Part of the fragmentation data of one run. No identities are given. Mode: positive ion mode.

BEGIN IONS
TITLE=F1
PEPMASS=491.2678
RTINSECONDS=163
376.174 781
263.149 544
245.135 845
229.108 408
217.141 999
201.110 684
181.101 229
120.085 373
116.072 233
104.057 311
END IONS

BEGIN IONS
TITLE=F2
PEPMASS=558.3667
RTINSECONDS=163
361.200 200
360.197 999
326.219 59
264.151 54
263.144 884
199.150 42
195.118 111
187.145 35
171.153 94
72.081 39
END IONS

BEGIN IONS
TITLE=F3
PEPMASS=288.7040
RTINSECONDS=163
251.155 435
223.159 778
206.134 307
181.117 227
179.138 140
178.137 999
157.078 142
150.072 145
110.075 838
70.066 282
END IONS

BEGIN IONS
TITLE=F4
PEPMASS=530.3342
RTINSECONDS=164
383.228 106
302.155 88
286.181 105
284.144 79
245.136 67
230.162 155
229.160 999
217.135 72
155.086 362
127.090 259
END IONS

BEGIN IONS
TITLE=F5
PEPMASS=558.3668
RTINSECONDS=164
362.202 50
361.198 197
360.196 967
264.144 191
263.142 999
229.159 41
213.126 53
199.155 41
195.118 36
171.152 134
END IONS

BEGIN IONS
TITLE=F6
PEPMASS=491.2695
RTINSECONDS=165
377.168 273
376.175 521
360.198 241
263.143 241
245.130 999
229.112 460
218.145 316
217.136 582
201.108 661
72.086 226
END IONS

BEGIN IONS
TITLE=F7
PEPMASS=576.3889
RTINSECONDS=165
326.209 338
252.154 196
251.153 999
229.156 290
223.160 657
211.148 808
184.155 128
183.154 768
178.140 227
110.078 253
END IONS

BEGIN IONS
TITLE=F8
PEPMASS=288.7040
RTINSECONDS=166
251.154 385
225.159 98
223.162 864
206.129 94
178.138 658
116.073 274
111.077 227
110.075 999
93.048 141
70.070 183
END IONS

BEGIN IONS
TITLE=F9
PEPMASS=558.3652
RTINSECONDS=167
361.200 219
360.196 999
264.148 177
263.143 968
229.157 113
213.129 64
199.149 85
197.131 64
171.150 69
70.067 157
END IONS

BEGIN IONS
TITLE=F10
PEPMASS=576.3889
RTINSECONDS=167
461.287 109
326.215 258
252.155 118
251.156 646
229.162 235
223.159 970
211.148 999
183.152 285
155.087 124
110.079 341
END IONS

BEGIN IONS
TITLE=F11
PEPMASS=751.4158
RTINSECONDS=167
490.238 345
489.239 999
461.252 397
360.194 389
326.179 604
263.142 994
261.125 367
233.135 441
197.138 301
136.076 304
END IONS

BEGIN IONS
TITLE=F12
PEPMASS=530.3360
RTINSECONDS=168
383.235 143
302.153 74
286.181 147
230.165 87
229.161 999
217.138 104
156.090 82
155.087 415
127.092 187
120.085 77
END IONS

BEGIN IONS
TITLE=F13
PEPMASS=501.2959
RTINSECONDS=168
337.225 381
261.128 292
252.143 277
245.132 260
233.129 257
230.118 999
229.107 222
217.137 217
183.153 488
155.086 320
END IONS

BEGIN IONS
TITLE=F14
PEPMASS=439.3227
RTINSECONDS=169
327.214 139
326.214 980
300.152 76
230.161 221
229.160 999
211.150 243
183.152 365
169.066 63
120.088 107
86.103 90
END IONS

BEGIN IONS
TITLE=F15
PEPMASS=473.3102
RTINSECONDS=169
376.226 97
230.163 84
229.158 999
218.137 117
217.137 445
215.144 127
200.174 75
183.157 84
172.096 75
159.090 71
END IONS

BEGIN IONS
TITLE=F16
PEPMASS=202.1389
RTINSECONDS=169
162.056 39
160.078 147
159.073 999
158.063 81
147.073 36
146.070 86
130.071 35
93.050 43
92.057 53
89.996 41
END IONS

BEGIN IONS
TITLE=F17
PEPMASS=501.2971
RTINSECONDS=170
337.226 312
301.194 164
261.128 286
233.133 200
230.119 999
217.136 209
213.092 285
183.153 264
155.086 401
136.082 219
END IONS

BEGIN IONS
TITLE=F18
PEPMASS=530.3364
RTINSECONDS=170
302.155 46
284.141 65
274.161 39
230.163 133
229.161 999
155.086 348
127.091 176
120.085 49
END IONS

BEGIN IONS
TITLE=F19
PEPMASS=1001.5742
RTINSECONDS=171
772.396 465
594.329 874
505.242 232
365.221 999
338.232 268
337.227 940
261.128 260
252.134 253
230.119 918
183.153 296
END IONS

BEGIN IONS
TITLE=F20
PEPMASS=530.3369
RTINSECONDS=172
302.152 36
284.143 67
274.158 44
230.163 124
229.161 999
217.137 40
155.086 429
127.091 281
120.086 44
70.069 45
END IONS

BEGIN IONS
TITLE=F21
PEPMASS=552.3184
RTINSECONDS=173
550.239 197
440.202 361
439.197 999
438.214 244
342.150 427
314.146 178
296.143 230
229.160 906
211.159 291
183.150 413
END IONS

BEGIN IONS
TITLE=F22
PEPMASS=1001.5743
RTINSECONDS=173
594.327 410
366.231 170
365.225 999
338.229 198
337.227 719
261.128 206
252.136 256
240.168 180
230.118 503
155.087 256
END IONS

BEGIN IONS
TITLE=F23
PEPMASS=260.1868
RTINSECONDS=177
234.132 213
196.074 267
188.078 602
184.080 618
175.070 999
172.080 457
160.082 351
159.072 518
146.069 328
116.055 221
END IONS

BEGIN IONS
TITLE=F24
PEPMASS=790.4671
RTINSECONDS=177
384.236 300
383.235 999
286.179 260
261.127 359
252.139 199
233.133 181
229.159 687
227.097 181
155.087 218
136.082 188
END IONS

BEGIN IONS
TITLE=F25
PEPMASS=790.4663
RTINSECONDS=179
530.304 83
408.194 91
384.237 185
383.230 999
286.181 228
261.125 163
233.133 163
229.160 502
155.085 137
136.081 63
END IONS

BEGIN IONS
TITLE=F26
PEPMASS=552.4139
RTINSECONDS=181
439.293 62
325.237 73
324.230 145
306.225 87
230.163 159
229.160 999
212.151 119
211.147 453
183.152 292
86.102 46
END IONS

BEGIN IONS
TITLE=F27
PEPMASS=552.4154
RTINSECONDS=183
439.295 39
342.239 68
325.233 37
324.233 85
306.222 60
230.160 121
229.160 999
212.156 75
211.149 560
183.153 507
END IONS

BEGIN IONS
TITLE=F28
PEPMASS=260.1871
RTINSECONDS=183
188.074 229
186.097 532
184.079 284
175.065 577
173.084 289
172.082 206
162.057 188
159.070 999
158.078 183
130.070 266
END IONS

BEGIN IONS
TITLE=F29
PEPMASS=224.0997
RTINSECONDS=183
208.069 98
207.066 131
197.080 98
181.072 160
180.070 278
179.065 999
153.046 100
151.041 75
134.055 90
102.044 64
END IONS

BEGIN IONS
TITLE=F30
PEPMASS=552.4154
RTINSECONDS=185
439.294 45
421.284 50
324.235 107
306.226 54
230.165 92
229.161 999
211.148 343
184.158 57
183.153 359
70.070 45
END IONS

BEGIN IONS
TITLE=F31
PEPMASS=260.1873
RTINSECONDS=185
242.158 284
200.077 227
188.073 180
187.099 194
186.092 308
176.073 218
175.066 962
174.058 199
159.072 999
130.064 237
END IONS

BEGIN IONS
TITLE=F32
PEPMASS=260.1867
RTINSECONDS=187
212.106 242
186.095 999
175.066 800
172.083 365
162.056 312
159.076 682
158.068 489
147.069 301
144.050 204
130.070 274
END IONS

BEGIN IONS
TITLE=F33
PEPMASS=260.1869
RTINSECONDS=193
188.075 202
186.102 308
176.081 140
175.067 999
172.077 453
162.060 312
160.074 207
159.070 857
147.069 271
146.063 198
END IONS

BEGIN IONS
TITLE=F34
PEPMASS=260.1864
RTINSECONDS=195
188.077 241
186.096 258
176.075 219
175.066 999
172.082 250
162.061 406
160.076 150
159.071 888
147.070 458
146.063 187
END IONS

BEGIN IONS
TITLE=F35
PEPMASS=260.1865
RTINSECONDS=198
188.077 206
186.095 267
175.067 999
172.078 235
162.058 252
160.077 150
159.071 788
158.063 243
147.070 158
146.063 156
END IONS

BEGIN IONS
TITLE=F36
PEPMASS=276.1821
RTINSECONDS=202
274.179 164
259.160 294
258.151 999
186.057 294
185.075 138
184.079 135
176.077 179
175.065 475
159.074 242
146.062 179
END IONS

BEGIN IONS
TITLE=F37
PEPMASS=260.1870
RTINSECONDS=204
189.080 155
188.077 278
186.098 331
176.070 194
175.066 656
172.080 344
162.061 180
159.072 999
147.072 164
146.062 158
END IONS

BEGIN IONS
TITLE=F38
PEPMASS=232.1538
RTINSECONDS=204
187.092 203
186.095 439
185.084 142
173.088 124
172.082 273
162.057 277
159.072 999
158.065 218
146.062 112
144.050 212
END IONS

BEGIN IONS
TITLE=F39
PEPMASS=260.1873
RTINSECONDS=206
189.081 111
188.076 100
186.093 386
175.068 939
172.080 150
162.060 220
160.075 112
159.072 999
147.070 173
146.062 104
END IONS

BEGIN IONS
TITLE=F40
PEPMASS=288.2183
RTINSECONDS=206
286.185 999
272.178 281
270.198 402
202.101 201
185.090 270
184.079 304
176.090 212
175.068 327
159.072 505
130.070 321
END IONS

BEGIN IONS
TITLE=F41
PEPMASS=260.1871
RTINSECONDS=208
188.071 124
186.093 298
176.074 252
175.065 999
172.081 158
162.058 295
159.071 622
158.065 126
147.070 323
130.068 137
END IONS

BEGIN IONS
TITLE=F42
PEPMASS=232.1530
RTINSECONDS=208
177.064 57
176.065 150
175.066 999
162.061 46
159.069 55
158.045 48
147.080 107
146.063 356
END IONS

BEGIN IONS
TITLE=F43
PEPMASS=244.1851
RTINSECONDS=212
186.095 172
185.089 92
173.083 90
172.079 255
166.078 75
160.079 67
159.073 999
158.076 82
156.072 92
146.061 120
END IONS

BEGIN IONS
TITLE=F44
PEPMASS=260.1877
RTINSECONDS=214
188.074 201
186.093 482
176.070 139
175.066 999
172.079 164
162.056 205
160.076 153
159.071 959
147.073 257
146.064 141
END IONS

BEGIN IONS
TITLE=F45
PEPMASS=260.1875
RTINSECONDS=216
258.153 159
198.093 110
188.074 157
187.096 98
186.096 328
175.067 999
172.083 188
162.058 274
159.072 766
147.072 196
END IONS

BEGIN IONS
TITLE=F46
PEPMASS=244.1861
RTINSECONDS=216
186.091 193
175.068 279
174.058 203
172.083 184
162.062 159
160.075 203
159.074 999
147.071 295
146.061 305
93.063 124
END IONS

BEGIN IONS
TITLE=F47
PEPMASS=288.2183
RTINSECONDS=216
286.187 547
270.188 658
199.102 222
186.094 285
185.084 400
184.081 242
175.070 682
172.079 313
162.062 226
159.072 999
END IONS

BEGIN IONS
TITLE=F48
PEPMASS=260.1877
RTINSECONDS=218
188.072 258
186.094 350
176.072 244
175.067 999
172.079 268
162.059 198
159.071 761
158.065 217
147.070 195
146.063 265
END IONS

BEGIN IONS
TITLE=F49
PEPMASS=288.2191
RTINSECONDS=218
286.185 900
270.191 427
198.094 377
184.079 156
176.076 159
175.064 476
172.083 152
162.062 179
159.069 999
156.089 222
END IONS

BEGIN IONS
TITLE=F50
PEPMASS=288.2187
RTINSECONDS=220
286.182 999
270.189 688
198.097 651
188.072 270
184.078 233
183.077 258
175.067 327
172.082 373
160.078 381
159.074 512
END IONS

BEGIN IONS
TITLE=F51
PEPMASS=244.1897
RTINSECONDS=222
242.156 137
186.091 118
185.084 123
184.079 214
172.080 263
169.090 53
168.085 65
160.073 180
159.071 999
158.064 112
END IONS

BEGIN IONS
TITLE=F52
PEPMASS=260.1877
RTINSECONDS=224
188.077 255
186.094 444
176.073 199
175.068 792
172.081 312
162.059 190
159.072 999
158.066 152
147.069 165
146.064 130
END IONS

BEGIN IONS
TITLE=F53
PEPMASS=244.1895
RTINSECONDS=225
242.158 290
187.102 128
186.095 94
185.080 133
184.078 222
175.065 184
172.081 397
160.078 133
159.070 999
158.066 112
END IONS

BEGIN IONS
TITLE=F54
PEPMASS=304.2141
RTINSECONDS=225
302.186 132
287.189 254
286.185 999
198.092 100
186.057 137
184.079 204
176.082 92
175.066 164
159.069 151
158.046 92
END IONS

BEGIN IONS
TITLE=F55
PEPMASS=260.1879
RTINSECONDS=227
186.095 290
176.071 157
175.066 541
172.079 315
162.058 237
160.074 74
159.072 999
158.065 138
147.072 85
144.048 74
END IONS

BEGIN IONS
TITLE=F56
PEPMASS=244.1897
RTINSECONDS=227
242.158 203
188.071 84
186.100 84
185.085 168
184.080 369
175.072 164
172.082 373
160.073 80
159.073 999
130.071 73
END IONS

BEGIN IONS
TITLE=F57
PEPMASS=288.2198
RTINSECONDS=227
286.185 276
271.191 165
270.189 999
198.096 207
186.089 114
184.079 151
175.065 130
172.077 167
160.078 286
159.073 386
END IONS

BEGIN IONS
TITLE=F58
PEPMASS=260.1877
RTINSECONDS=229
188.076 101
186.096 315
176.074 94
175.067 643
172.080 251
162.058 211
160.076 106
159.072 999
158.065 99
146.064 95
END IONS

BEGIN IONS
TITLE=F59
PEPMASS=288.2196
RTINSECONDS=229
286.186 999
271.192 168
270.189 718
198.095 357
185.084 219
184.080 746
176.076 159
172.078 371
159.074 647
130.071 145
END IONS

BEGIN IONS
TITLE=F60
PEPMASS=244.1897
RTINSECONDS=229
242.157 125
214.089 44
185.090 84
184.082 195
175.066 126
173.084 42
172.082 262
160.077 78
159.073 999
158.063 67
END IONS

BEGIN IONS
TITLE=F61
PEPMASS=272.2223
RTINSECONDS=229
270.190 999
203.088 92
186.087 146
185.090 385
184.079 999
175.066 125
173.089 181
172.082 409
160.079 186
159.072 929
END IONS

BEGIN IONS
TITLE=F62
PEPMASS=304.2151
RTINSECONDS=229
302.181 254
287.191 240
286.185 999
284.182 147
198.090 179
186.060 179
184.080 132
175.068 132
172.088 193
120.078 150
END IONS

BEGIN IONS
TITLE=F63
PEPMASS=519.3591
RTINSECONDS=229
261.173 133
260.171 999
259.165 48
258.159 154
244.177 32
191.954 32
159.074 37
END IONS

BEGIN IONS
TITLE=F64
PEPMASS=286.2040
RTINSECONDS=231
199.102 295
198.098 588
184.080 345
183.071 290
175.069 472
172.081 489
162.059 304
160.075 243
159.073 999
158.065 273
END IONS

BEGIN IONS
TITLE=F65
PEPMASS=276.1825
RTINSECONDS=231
274.184 999
273.209 84
228.095 84
202.095 109
186.100 92
175.067 784
172.079 120
159.072 352
147.072 84
146.071 87
END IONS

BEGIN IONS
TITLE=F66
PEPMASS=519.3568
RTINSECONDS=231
339.823 35
262.169 35
261.172 162
260.169 999
259.158 55
258.155 321
END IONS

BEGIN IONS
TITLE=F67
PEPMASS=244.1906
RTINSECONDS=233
242.158 591
186.092 103
185.086 433
184.080 974
173.087 62
172.080 356
168.086 67
160.075 122
159.073 999
158.066 63
END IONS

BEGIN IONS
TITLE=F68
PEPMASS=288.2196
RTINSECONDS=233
286.185 925
202.091 276
198.095 591
186.087 273
185.084 288
184.078 617
175.067 410
172.080 759
162.062 309
159.072 999
END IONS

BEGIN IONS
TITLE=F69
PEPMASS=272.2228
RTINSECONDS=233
270.191 706
198.096 109
186.095 174
185.089 459
184.081 999
172.083 419
168.087 161
160.078 149
159.072 883
130.073 97
END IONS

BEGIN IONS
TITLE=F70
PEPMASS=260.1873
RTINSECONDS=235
188.074 186
186.094 244
176.072 80
175.067 999
172.079 253
162.058 174
159.072 653
158.063 120
147.071 200
146.065 150
END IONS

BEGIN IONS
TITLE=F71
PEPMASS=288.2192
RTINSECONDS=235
286.185 999
198.095 435
188.081 143
186.091 286
185.083 149
184.081 376
175.065 349
173.084 130
162.060 166
159.072 784
END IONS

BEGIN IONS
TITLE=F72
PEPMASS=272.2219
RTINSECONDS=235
270.190 799
186.091 180
185.087 254
184.079 814
175.065 104
173.087 103
172.080 589
168.083 146
160.071 173
159.072 999
END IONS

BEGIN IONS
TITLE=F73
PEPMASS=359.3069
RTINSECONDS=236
262.176 59
261.170 132
260.167 999
239.123 89
234.103 79
207.004 43
175.064 143
158.062 50
END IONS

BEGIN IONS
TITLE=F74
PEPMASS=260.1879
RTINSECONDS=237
188.075 166
186.093 268
176.070 111
175.067 999
172.081 201
162.058 204
159.071 927
158.066 141
147.072 153
146.064 134
END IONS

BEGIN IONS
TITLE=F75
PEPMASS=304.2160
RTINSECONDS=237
287.189 160
286.184 999
198.096 201
188.072 59
184.078 53
176.076 51
174.060 47
159.072 376
158.065 72
146.063 56
END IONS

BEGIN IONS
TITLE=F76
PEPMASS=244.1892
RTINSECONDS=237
202.089 147
196.064 78
186.058 116
185.083 65
184.077 141
172.081 282
161.081 71
160.073 208
159.071 999
117.079 71
END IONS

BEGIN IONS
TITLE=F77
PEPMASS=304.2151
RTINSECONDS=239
302.178 89
288.183 78
287.185 207
286.184 999
188.073 104
186.061 76
175.065 199
159.074 157
158.067 84
146.062 111
END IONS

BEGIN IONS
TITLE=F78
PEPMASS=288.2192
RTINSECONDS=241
286.185 999
198.096 505
186.089 446
184.080 710
183.069 233
175.067 580
172.080 376
162.060 273
160.077 200
159.071 906
END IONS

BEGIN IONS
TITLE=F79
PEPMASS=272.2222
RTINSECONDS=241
270.189 999
198.101 117
185.087 272
184.078 422
175.065 151
173.085 144
172.079 362
168.084 120
160.075 163
159.071 795
END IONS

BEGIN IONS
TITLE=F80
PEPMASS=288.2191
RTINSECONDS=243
286.187 999
240.141 182
198.098 284
185.085 182
184.078 339
175.065 472
172.076 190
162.058 219
159.072 909
158.066 232
END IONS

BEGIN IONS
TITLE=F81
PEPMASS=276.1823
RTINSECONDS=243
274.186 620
202.092 131
188.079 173
186.098 122
176.071 186
175.069 999
162.059 84
159.076 197
147.070 171
146.062 162
END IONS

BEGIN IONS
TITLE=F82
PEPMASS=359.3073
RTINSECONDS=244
261.171 230
260.170 999
258.146 62
217.084 62
209.073 60
175.070 247
135.120 54
120.050 56
END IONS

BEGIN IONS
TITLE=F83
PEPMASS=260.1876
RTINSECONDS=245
189.080 61
188.075 133
186.063 49
176.072 118
175.068 999
159.071 80
147.072 191
146.065 120
END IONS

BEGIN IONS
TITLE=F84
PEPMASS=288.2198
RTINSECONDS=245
286.186 999
226.125 279
198.095 372
186.086 346
184.084 402
175.069 526
172.080 374
160.077 243
159.071 814
158.061 248
END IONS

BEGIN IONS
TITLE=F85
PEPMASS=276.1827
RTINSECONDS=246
274.185 727
202.093 118
188.078 99
186.093 87
175.069 999
172.079 142
162.061 94
159.071 195
147.073 117
146.061 111
END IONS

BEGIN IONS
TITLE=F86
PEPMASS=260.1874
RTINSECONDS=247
189.080 42
188.075 149
186.061 32
176.071 127
175.067 999
147.071 221
146.064 130
133.055 31
END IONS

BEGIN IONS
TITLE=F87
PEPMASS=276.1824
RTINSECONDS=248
274.185 904
273.213 132
202.091 190
188.078 243
186.094 104
175.067 999
172.084 115
162.059 133
159.072 271
147.069 193
END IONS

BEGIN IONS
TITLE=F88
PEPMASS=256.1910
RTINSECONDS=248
200.068 110
188.079 168
186.060 698
184.080 109
175.067 999
174.057 117
172.084 149
159.072 238
147.071 96
146.063 293
END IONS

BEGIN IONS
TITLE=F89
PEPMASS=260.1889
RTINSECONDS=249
189.082 38
188.076 180
176.072 116
175.069 999
147.073 208
146.065 112
END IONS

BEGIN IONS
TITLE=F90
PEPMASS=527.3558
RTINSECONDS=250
488.374 82
381.278 172
357.191 222
274.180 77
272.202 390
271.193 75
270.192 999
258.187 95
211.131 130
159.057 75
END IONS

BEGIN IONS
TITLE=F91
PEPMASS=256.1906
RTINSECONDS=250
202.090 72
188.077 279
186.061 572
184.082 98
175.067 999
172.081 70
159.075 223
147.070 221
146.065 237
145.054 75
END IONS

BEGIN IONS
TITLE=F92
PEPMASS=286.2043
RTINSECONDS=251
198.095 931
188.075 181
186.088 408
184.081 581
183.072 297
175.066 413
172.081 315
162.060 384
159.072 999
158.064 287
END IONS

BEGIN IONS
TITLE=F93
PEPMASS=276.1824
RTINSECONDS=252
274.187 528
273.213 83
188.074 135
176.073 140
175.066 999
172.082 67
162.058 93
159.071 141
147.070 109
146.063 93
END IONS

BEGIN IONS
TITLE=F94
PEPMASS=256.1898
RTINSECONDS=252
202.093 178
188.076 214
186.061 999
185.089 385
184.079 470
175.068 934
174.059 246
173.090 115
172.078 222
159.070 385
END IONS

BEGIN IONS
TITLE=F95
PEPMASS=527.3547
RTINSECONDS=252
381.265 121
357.190 217
272.205 270
270.189 999
269.106 78
260.167 88
211.133 80
199.858 80
187.067 80
159.073 88
END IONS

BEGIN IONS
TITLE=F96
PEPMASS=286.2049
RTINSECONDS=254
200.079 222
198.096 918
188.077 187
186.090 242
184.079 782
175.068 536
172.081 349
162.059 299
159.074 999
158.065 346
END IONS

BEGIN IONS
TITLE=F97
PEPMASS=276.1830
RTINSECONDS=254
274.185 544
202.091 191
188.075 115
186.091 56
176.069 125
175.066 999
172.080 38
159.072 116
147.071 116
146.066 96
END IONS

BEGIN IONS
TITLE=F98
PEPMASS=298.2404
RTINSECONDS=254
296.206 439
212.023 134
210.097 125
197.084 121
176.074 170
175.069 112
173.091 152
172.080 587
160.077 264
159.067 999
END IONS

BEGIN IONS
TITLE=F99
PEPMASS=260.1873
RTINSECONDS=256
258.156 314
202.094 40
201.085 42
188.076 143
187.063 52
186.060 299
176.072 150
175.068 999
147.071 140
146.064 167
END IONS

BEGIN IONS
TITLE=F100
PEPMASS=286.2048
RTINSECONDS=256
202.089 162
198.094 513
188.075 156
184.080 572
183.072 172
175.065 268
172.079 311
162.060 399
159.071 999
158.064 211
END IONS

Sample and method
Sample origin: Pseudomonas aeruginosa
Instrument: microTOF LC
Preparation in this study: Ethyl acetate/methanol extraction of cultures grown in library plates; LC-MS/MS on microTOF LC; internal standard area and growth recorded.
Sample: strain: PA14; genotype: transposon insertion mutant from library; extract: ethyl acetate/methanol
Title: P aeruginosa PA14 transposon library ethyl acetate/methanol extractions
